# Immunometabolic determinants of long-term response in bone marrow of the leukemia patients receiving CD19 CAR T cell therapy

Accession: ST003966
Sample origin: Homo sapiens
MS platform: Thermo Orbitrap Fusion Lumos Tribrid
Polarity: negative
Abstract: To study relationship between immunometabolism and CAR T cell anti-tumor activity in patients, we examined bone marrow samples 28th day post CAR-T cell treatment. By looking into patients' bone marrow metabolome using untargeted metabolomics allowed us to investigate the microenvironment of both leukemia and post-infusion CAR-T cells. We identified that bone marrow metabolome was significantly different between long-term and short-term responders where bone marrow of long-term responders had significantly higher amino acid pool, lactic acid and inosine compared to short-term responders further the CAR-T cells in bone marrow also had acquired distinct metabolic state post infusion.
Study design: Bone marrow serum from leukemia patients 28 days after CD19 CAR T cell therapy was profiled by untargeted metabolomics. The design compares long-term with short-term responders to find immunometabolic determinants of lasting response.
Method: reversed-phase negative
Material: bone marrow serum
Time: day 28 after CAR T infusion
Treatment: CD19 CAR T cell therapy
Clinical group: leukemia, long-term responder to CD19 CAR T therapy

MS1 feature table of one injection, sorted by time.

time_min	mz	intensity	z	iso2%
11.30	284.9971	9.9e5	-	-
11.30	449.0239	9.9e5	-	-
11.30	302.9880	9.7e5	-	-
11.30	331.0007	9.4e5	-	-
11.30	375.0069	8.3e5	-	-
11.30	343.0004	8.3e5	-	-
11.30	286.9935	8.1e5	-	-
11.30	365.0232	8.0e5	-	-
11.30	345.0158	8.0e5	-	-
11.30	214.9937	7.8e5	-	-
11.30	397.0299	7.4e5	-	-
11.30	565.0491	7.4e5	-	-
11.30	312.9916	6.9e5	-	-
11.30	314.9883	6.7e5	-	-
11.30	266.9870	6.4e5	-	-
11.30	369.0163	6.3e5	-	-
11.30	293.0034	6.3e5	-	-
11.30	238.9947	6.1e5	-	-
11.30	282.9812	5.8e5	-	-
11.30	188.9979	5.8e5	-	-
11.30	235.0000	5.7e5	-	-
11.30	206.9884	5.4e5	-	-
11.30	192.9894	5.2e5	-	-
11.30	116.9957	5.2e5	-	-
11.30	233.0042	5.1e5	-	-
11.30	190.9936	4.8e5	-	-
11.30	244.9848	4.5e5	-	-
11.30	224.9979	4.3e5	-	-
11.30	294.9827	4.2e5	-	-
11.30	349.0294	4.1e5	-	-
11.30	328.9856	4.0e5	-	-
11.30	344.9795	3.8e5	-	-
11.30	465.0370	3.4e5	-	-
11.31	259.0009	1.4e6	-	-
11.31	305.0230	8.6e5	-	-
11.31	325.0096	7.6e5	-	-
11.31	246.9815	5.2e5	-	-
11.31	412.9870	4.3e5	-	-
11.31	128.9967	4.2e5	-	-
11.31	597.0558	4.0e5	-	-
11.31	545.0436	3.5e5	-	-
11.32	127.0012	6.0e5	-	-
11.32	265.0102	5.5e5	-	-
11.32	131.0350	5.2e5	-	-
11.34	223.0198	6.8e5	-	-
11.35	308.9980	1.4e6	-	-
11.35	367.0016	1.3e6	-	-
11.35	385.0104	1.2e6	-	-
11.35	439.3431	1.1e6	-	-
11.35	445.0312	1.1e6	-	-
11.35	365.0045	1.1e6	-	-
11.35	346.9946	1.1e6	-	-
11.35	370.9948	1.0e6	-	-
11.35	377.0043	9.6e5	-	-
11.35	326.9888	8.9e5	-	-
11.35	459.0276	8.2e5	-	-
11.35	248.9023	7.5e5	-	-
11.35	313.0098	7.0e5	-	-
11.35	401.0229	7.0e5	-	-
11.35	463.0399	6.4e5	-	-
11.35	525.0375	6.0e5	-	-
11.35	230.9881	5.9e5	-	-
11.35	310.9946	5.9e5	-	-
11.35	607.0225	5.8e5	-	-
11.35	443.0338	5.7e5	-	-
11.35	391.0204	5.6e5	-	-
11.35	364.9857	5.4e5	-	-
11.35	117.9191	5.2e5	-	-
11.35	154.9926	5.2e5	-	-
11.35	375.0263	5.1e5	-	-
11.35	521.0438	4.9e5	-	-
11.35	285.0164	4.9e5	-	-
11.35	547.0586	4.8e5	-	-
11.35	550.9956	4.4e5	-	-
11.35	516.9934	3.9e5	-	-
11.36	435.0081	1.3e6	-	-
11.36	451.0393	1.3e6	-	-
11.36	381.0173	1.2e6	-	-
11.36	443.0152	1.1e6	-	-
11.36	561.4139	1.1e6	-	-
11.36	533.0426	1.0e6	-	-
11.36	509.0244	9.9e5	-	-
11.36	435.0273	9.4e5	-	-
11.36	394.9957	9.2e5	-	-
11.36	393.0172	8.2e5	-	-
11.36	409.0118	8.0e5	-	-
11.36	477.0375	7.8e5	-	-
11.36	259.0822	7.1e5	-	-
11.36	359.0135	7.0e5	-	-
11.36	431.0331	6.8e5	-	-
11.36	515.0518	6.6e5	-	-
11.36	433.0485	6.5e5	-	-
11.36	347.0138	6.5e5	-	-
11.36	509.0440	6.2e5	-	-
11.36	489.0375	5.7e5	-	-
11.36	523.0404	5.4e5	-	-
11.36	229.1082	5.2e5	-	-
11.36	533.0248	5.2e5	-	-
11.36	581.0448	5.0e5	-	-
11.36	591.0099	4.9e5	-	-
11.36	615.0087	4.8e5	-	-
11.36	487.0409	4.1e5	-	-
11.37	118.9269	1.4e6	-	-
11.37	431.0152	1.3e6	-	-
11.37	529.0308	1.3e6	-	-
11.37	133.9236	1.2e6	-	-
11.37	339.2000	1.2e6	-	-
11.37	374.1321	1.1e6	-	-
11.37	475.0216	1.0e6	-	-
11.37	349.0110	1.0e6	-	-
11.37	527.0347	9.8e5	-	-
11.37	507.0280	9.7e5	-	-
11.37	483.0454	9.7e5	-	-
11.37	491.0157	9.0e5	-	-
11.37	473.0250	8.1e5	-	-
11.37	481.0302	8.0e5	-	-
11.37	429.0368	7.8e5	-	-
11.37	491.0339	7.6e5	-	-
11.37	377.0227	7.4e5	-	-
11.37	331.0208	7.4e5	-	-
11.37	231.0874	7.3e5	-	-
11.37	461.0247	7.2e5	-	-
11.37	287.1136	7.2e5	-	-
11.37	541.0310	7.0e5	-	-
11.37	555.0290	7.0e5	-	-
11.37	299.0138	6.7e5	-	-
11.37	273.1343	6.7e5	-	-
11.37	102.9320	6.5e5	-	-
11.37	187.0612	6.5e5	-	-
11.37	363.0269	6.4e5	-	-
11.37	461.0434	6.2e5	-	-
11.37	232.9844	6.2e5	-	-
11.37	385.0297	6.1e5	-	-
11.37	518.3933	5.6e5	-	-
11.37	639.0288	5.6e5	-	-
11.37	587.0361	5.6e5	-	-
11.37	465.0550	5.5e5	-	-
11.37	231.0055	5.3e5	-	-
11.37	417.0367	5.3e5	-	-
11.37	423.0275	5.2e5	-	-
11.37	421.0298	4.9e5	-	-
11.37	571.0025	4.9e5	-	-
11.37	395.0333	4.9e5	-	-
11.37	212.9977	4.7e5	-	-
11.37	492.9934	4.7e5	-	-
11.37	257.1031	4.6e5	-	-
11.37	271.1187	4.5e5	-	-
11.37	503.0345	4.5e5	-	-
11.37	134.8652	4.4e5	-	-
11.37	515.0341	4.2e5	-	-
11.37	439.0403	4.1e5	-	-
11.37	327.0253	3.7e5	-	-
11.38	417.0174	1.2e6	-	-
11.38	395.0137	9.7e5	-	-
11.38	333.0171	9.1e5	-	-
11.38	113.9262	8.0e5	-	-
11.38	521.0250	7.7e5	-	-
11.38	128.9285	7.6e5	-	-
11.38	501.0184	7.0e5	-	-
11.38	130.9290	6.4e5	-	-
11.38	621.0386	5.9e5	-	-
11.38	571.0412	5.8e5	-	-
11.38	537.0384	5.0e5	-	-
11.38	591.0283	4.6e5	-	-
11.38	455.0343	4.4e5	-	-
11.38	538.9966	4.2e5	-	-
11.38	200.9979	3.9e5	-	-
11.38	494.9903	3.7e5	-	-
11.38	448.9869	4.7e5	-	-
11.38	531.0469	3.9e5	-	-
11.39	411.3483	1.2e6	-	-
11.39	337.0293	8.2e5	-	-
11.39	210.9996	5.2e5	-	-
11.40	501.0362	1.2e6	-	-
11.40	411.0086	1.2e6	-	-
11.40	429.0178	9.2e5	-	-
11.40	531.0276	7.9e5	-	-
11.40	457.0310	6.8e5	-	-
11.40	427.0404	6.1e5	-	-
11.40	389.0227	5.0e5	-	-
11.40	560.9991	5.0e5	-	-
11.40	591.0484	4.9e5	-	-
11.40	593.0247	4.4e5	-	-
11.40	459.0471	4.3e5	-	-
11.41	605.0266	6.6e5	-	-
11.42	413.0245	1.0e6	-	-
11.42	459.0093	9.1e5	-	-
11.42	499.0209	9.0e5	-	-
11.42	559.0413	8.8e5	-	-
11.43	565.4472	1.2e6	-	-
11.43	231.9317	1.0e6	-	-
11.43	521.4209	9.6e5	-	-
11.43	646.4275	9.1e5	-	-
11.43	523.0222	7.8e5	-	-
11.43	441.0186	7.4e5	-	-
11.43	329.1607	7.2e5	-	-
11.43	142.9290	7.0e5	-	-
11.43	273.0978	6.9e5	-	-
11.43	539.0346	6.8e5	-	-
11.43	343.1399	5.8e5	-	-
11.43	453.3953	5.5e5	-	-
11.43	505.3358	5.0e5	-	-
11.43	271.2278	4.9e5	-	-
11.43	593.0055	3.9e5	-	-
11.44	463.0220	1.4e6	-	-
11.44	495.0282	1.1e6	-	-
11.44	400.1479	1.1e6	-	-
11.44	136.8917	1.0e6	-	-
11.44	423.3484	8.8e5	-	-
11.44	505.0318	6.2e5	-	-
11.44	567.4626	6.0e5	-	-
11.44	541.0507	5.7e5	-	-
11.44	528.9930	3.5e5	-	-
11.45	479.0338	1.2e6	-	-
11.45	511.0401	1.0e6	-	-
11.45	427.0026	9.3e5	-	-
11.45	281.0027	8.7e5	-	-
11.45	609.0387	6.8e5	-	-
11.45	637.0334	4.5e5	-	-
11.45	591.0098	4.3e5	-	-
11.45	242.9876	4.1e5	-	-
11.45	449.0435	4.1e5	-	-
11.46	307.0004	1.2e6	-	-
11.46	273.0165	1.2e6	-	-
11.46	467.0144	1.1e6	-	-
11.46	561.0371	1.0e6	-	-
11.46	272.9968	8.5e5	-	-
11.46	152.9969	8.1e5	-	-
11.46	425.0246	7.1e5	-	-
11.46	271.0007	6.2e5	-	-
11.46	278.9875	6.1e5	-	-
11.46	433.0301	5.3e5	-	-
11.46	236.9959	4.9e5	-	-
11.46	307.0188	4.0e5	-	-
11.47	403.0017	1.1e6	-	-
11.47	209.0040	9.7e5	-	-
11.47	427.0209	9.2e5	-	-
11.47	357.0160	6.0e5	-	-
11.47	255.0260	5.8e5	-	-
11.47	131.0350	4.6e5	-	-
11.47	531.0470	3.7e5	-	-
11.48	188.9979	4.8e5	-	-
11.48	173.0030	4.3e5	-	-
11.49	499.0405	5.5e5	-	-
11.49	285.0164	3.5e5	-	-
11.49	641.0457	3.4e5	-	-
11.50	615.0461	5.5e5	-	-
11.50	205.0092	4.7e5	-	-
11.50	164.9968	4.6e5	-	-
11.50	206.9884	4.5e5	-	-
11.50	258.9814	3.7e5	-	-
11.50	200.9980	3.6e5	-	-
11.50	589.0126	3.6e5	-	-
11.51	319.0193	4.4e5	-	-
11.52	317.0230	3.9e5	-	-
11.53	356.9789	3.1e5	-	-
11.54	286.9761	5.9e5	-	-
11.58	283.1086	7.4e5	-	-
11.58	647.0514	4.1e5	-	-
11.58	421.0299	3.1e5	-	-
11.59	330.9824	3.2e5	-	-
11.60	498.2896	8.4e5	-	-
11.60	561.4142	5.9e5	-	-
11.60	441.0367	3.0e5	-	-
11.60	455.0337	3.0e5	-	-
11.60	603.0093	2.9e5	-	-
11.60	243.0059	2.7e5	-	-
11.61	615.0086	4.1e5	-	-
11.61	322.9772	4.1e5	-	-
11.61	589.0124	3.7e5	-	-
11.61	423.0270	3.1e5	-	-
11.63	480.3097	1.1e6	-	-
11.63	453.3953	1.1e6	-	-
11.63	475.3788	8.9e5	-	-
11.63	613.4454	5.7e5	-	-
11.63	157.0506	5.0e5	-	-
11.63	589.4465	4.8e5	-	-
11.63	509.4211	3.8e5	-	-
11.63	159.0663	3.8e5	-	-
11.63	591.0283	3.4e5	-	-
11.63	437.1618	3.3e5	-	-
11.63	505.3358	3.3e5	-	-
11.64	393.2778	1.1e6	-	-
11.64	245.1030	1.1e6	-	-
11.64	427.2162	7.4e5	-	-
11.64	559.4730	6.9e5	-	-
11.64	576.4716	6.6e5	-	-
11.64	467.3742	5.5e5	-	-
11.64	577.4829	5.3e5	-	-
11.64	541.3874	3.7e5	-	-
11.64	522.4245	3.7e5	-	-
11.64	273.1343	3.4e5	-	-
11.64	287.1135	3.4e5	-	-
11.64	575.0352	2.8e5	-	-
11.65	557.4575	8.0e5	-	-
11.65	520.4089	6.8e5	-	-
11.65	545.4210	6.2e5	-	-
11.65	435.3482	5.8e5	-	-
11.67	568.4664	5.2e5	-	-
11.67	569.4779	4.3e5	-	-
11.67	255.0260	4.1e5	-	-
11.67	693.0369	3.7e5	-	-
11.67	603.0097	3.5e5	-	-
11.67	449.0433	3.2e5	-	-
11.67	593.0251	2.8e5	-	-
11.67	553.0318	2.7e5	-	-
11.68	587.0360	2.8e5	-	-
11.69	491.3743	1.4e6	-	-
11.69	579.0088	3.4e5	-	-
11.69	319.0192	3.3e5	-	-
11.70	655.0240	3.0e5	-	-
11.74	647.0152	3.1e5	-	-
11.74	596.4964	2.4e5	-	-
11.76	425.3641	1.1e6	-	-
11.76	441.3953	9.1e5	-	-
11.76	200.8589	3.0e5	-	-
11.77	615.4610	1.1e6	1	-
11.77	577.4830	3.0e5	-	-
11.78	416.9809	2.6e5	-	-
11.79	423.3848	4.5e5	-	-
11.79	228.9940	3.1e5	-	-
11.79	609.0183	2.8e5	-	-
11.79	515.0339	2.5e5	-	-
11.79	372.9741	2.4e5	-	-
11.80	280.9842	8.3e5	-	-
11.80	599.0155	2.8e5	-	-
11.81	185.0030	2.5e5	-	-
11.81	158.9875	2.3e5	-	-
11.82	521.4210	8.8e5	-	-
11.82	539.4319	9.0e5	1	-
11.82	496.9872	2.3e5	-	-
11.84	117.9190	2.3e5	-	-
11.86	467.3744	4.7e5	-	-
11.86	575.0354	2.8e5	-	-
11.88	517.3882	3.9e5	-	-
11.90	173.0031	3.6e5	-	-
11.90	531.0469	2.9e5	-	-
11.90	215.0924	2.8e5	-	-
11.91	621.0382	4.2e5	-	-
11.91	571.0413	3.6e5	-	-
11.91	599.0152	3.2e5	-	-
11.91	536.9996	3.0e5	-	-
11.91	130.9290	3.0e5	-	-
11.91	503.0344	3.0e5	-	-
11.91	285.0164	2.7e5	-	-
11.91	573.0380	2.5e5	-	-
11.92	134.8946	1.1e6	-	-
11.92	224.9967	3.9e5	-	-
11.92	615.0461	3.3e5	-	-
11.92	625.0502	3.3e5	-	-
11.92	102.9320	2.9e5	-	-
11.92	575.0537	2.8e5	-	-
11.92	504.9933	2.8e5	-	-
11.92	375.0261	2.7e5	-	-
11.92	591.0485	2.7e5	-	-
11.93	647.0155	3.8e5	-	-
11.93	142.9290	3.1e5	-	-
11.93	132.9907	2.8e5	-	-
11.94	657.0191	3.5e5	-	-
11.94	665.0428	3.1e5	-	-
11.94	655.0246	2.7e5	-	-
11.94	277.0101	2.6e5	-	-
11.95	557.4575	4.0e5	-	-
11.95	319.0192	3.4e5	-	-
11.95	443.0335	3.1e5	-	-
11.95	221.0040	2.7e5	-	-
11.98	525.0373	2.9e5	-	-
11.98	424.0113	2.4e5	-	-
11.99	397.3688	8.2e5	-	-
11.99	503.4107	2.7e5	-	-
12.00	376.9856	9.6e5	-	-
12.00	547.4369	4.0e5	-	-
12.01	228.9940	2.7e5	-	-
12.01	243.0061	2.4e5	-	-
12.01	531.0467	2.4e5	-	-
12.03	159.0663	2.7e5	-	-
12.03	615.4613	2.6e5	-	-
12.03	132.8678	2.5e5	-	-
12.04	547.0587	3.5e5	-	-
12.04	395.0328	2.7e5	-	-
12.04	455.0332	2.6e5	-	-
12.05	618.4803	5.5e5	-	-
12.05	529.4264	4.7e5	-	-
12.05	523.0403	3.3e5	-	-
12.05	441.0363	3.0e5	-	-
12.05	423.0266	2.8e5	-	-
12.05	625.0130	2.5e5	-	-
12.06	597.5019	6.9e5	-	-
12.06	286.9761	3.7e5	-	-
12.06	593.0250	2.9e5	-	-
12.06	488.0237	2.6e5	-	-
12.08	285.0164	2.8e5	-	-
12.08	553.0318	2.4e5	-	-
12.10	258.9814	3.9e5	-	-
12.10	597.0560	2.8e5	-	-
12.10	569.0049	2.2e5	-	-
12.12	435.9580	6.4e5	-	-
12.12	649.0325	2.5e5	-	-
12.12	562.9959	2.3e5	-	-
12.13	555.4419	3.9e5	-	-
